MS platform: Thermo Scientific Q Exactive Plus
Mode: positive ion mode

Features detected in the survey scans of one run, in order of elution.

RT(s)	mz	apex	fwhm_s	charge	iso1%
51	256.0926	1.2e6	4	-	-
51	194.0482	1.2e6	3	-	-
51	291.0477	1.2e6	7	-	-
51	201.1234	1.1e6	2	-	-
51	333.1767	1.1e6	4	-	-
51	194.1175	1.0e6	2	-	-
51	262.1397	1.0e6	3	-	-
51	274.1398	1.0e6	2	-	-
51	264.1079	1.0e6	6	-	-
51	142.0861	1.0e6	2	-	-
51	227.1392	1.0e6	3	-	-
51	330.0585	9.9e5	7	-	-
51	333.1399	9.7e5	6	-	-
51	288.1916	9.4e5	3	-	-
51	213.0870	8.8e5	3	-	-
51	291.1549	8.8e5	5	-	-
51	200.1029	8.7e5	4	-	-
51	335.1099	8.2e5	3	-	-
51	391.1820	7.2e5	4	-	-
51	291.1185	6.8e5	6	-	-
51	111.0440	6.8e5	6	-	-
51	99.0440	6.5e5	8	-	-
51	408.1975	6.1e5	7	-	-
51	190.0710	4.2e6	4	-	-
51	91.0542	2.6e6	3	-	-
51	210.0760	1.3e6	5	-	-
51	117.0545	6.5e5	6	-	-
51	272.1603	6.1e5	7	-	-
52	220.0816	1.6e6	8	-	-
53	359.0908	8.0e5	4	-	-
53	107.0396	1.8e6	5	-	-
53	243.0379	1.0e6	13	-	-
53	172.0455	7.9e5	5	-	-
53	90.5258	6.5e5	6	-	-
53	249.0453	4.5e5	4	-	-
54	279.1339	3.8e6	6	-	-
54	242.0425	3.5e6	8	-	-
54	151.0965	2.7e6	5	-	-
54	173.1649	2.5e6	5	-	-
54	189.0524	2.1e6	5	-	-
54	217.1548	2.1e6	7	-	-
54	175.0017	1.2e6	6	-	-
54	133.0989	1.1e6	4	-	-
54	353.1916	9.5e5	5	-	-
54	154.0348	8.4e5	5	-	-
54	474.1726	7.3e5	7	-	-
54	195.0613	6.8e5	4	-	-
54	196.1543	6.0e5	4	-	-
54	123.0405	5.3e5	6	-	-
54	159.0140	5.1e5	3	-	-
54	136.0242	5.0e5	5	-	-
55	127.0502	3.1e6	6	-	-
55	203.0316	1.9e6	4	-	-
55	247.1113	1.3e6	7	-	-
55	168.1231	9.4e5	5	-	-
55	165.0758	5.7e5	4	-	-
55	231.0350	5.3e5	3	-	-
55	330.1658	4.4e5	5	-	-
56	132.1080	1.5e6	5	-	-
56	140.0342	6.0e5	5	-	-
56	182.1023	5.4e5	4	-	-
56	101.0233	4.4e5	5	-	-
56	279.1010	2.5e6	9	1	14
56	173.1286	2.1e6	6	-	-
57	247.0580	5.0e5	8	-	-
58	328.1391	4.7e5	8	-	-
59	191.0914	6.1e5	8	-	-
60	195.1228	1.6e6	10	1	9
60	254.1600	4.7e5	10	-	-
62	120.0808	3.9e6	7	1	8
62	98.5121	2.9e6	13	-	-
62	88.0758	2.0e6	5	-	-
62	113.9638	1.7e6	17	-	-
62	182.0293	1.3e6	11	-	-
62	110.0201	6.0e5	11	-	-
64	168.0136	4.4e5	17	-	-
68	172.9772	7.4e5	16	1	4
71	128.9508	4.9e5	18	-	-
74	131.1180	3.3e6	5	-	-
74	141.9587	7.9e5	28	-	-
74	159.9693	5.3e5	13	-	-
74	182.9852	5.2e5	28	-	-
75	121.0318	6.0e5	27	-	-
75	276.1190	7.3e5	4	-	-
75	222.1125	6.0e5	3	-	-
75	371.1012	5.7e5	15	1	26
76	203.1025	4.1e6	3	-	-
76	215.1392	4.1e6	5	-	-
76	131.0339	4.1e6	3	-	-
76	186.0873	4.0e6	3	-	-
76	123.0553	3.7e6	3	-	-
76	102.0550	3.4e6	3	-	-
76	247.1290	3.3e6	3	-	-
76	203.1391	3.2e6	3	1	11
76	189.1234	3.2e6	3	1	11
76	173.0922	3.1e6	3	-	-
76	168.1132	3.1e6	2	-	-
76	280.1392	3.1e6	2	-	-
76	112.0505	2.9e6	3	-	-
76	85.0286	2.9e6	3	-	-
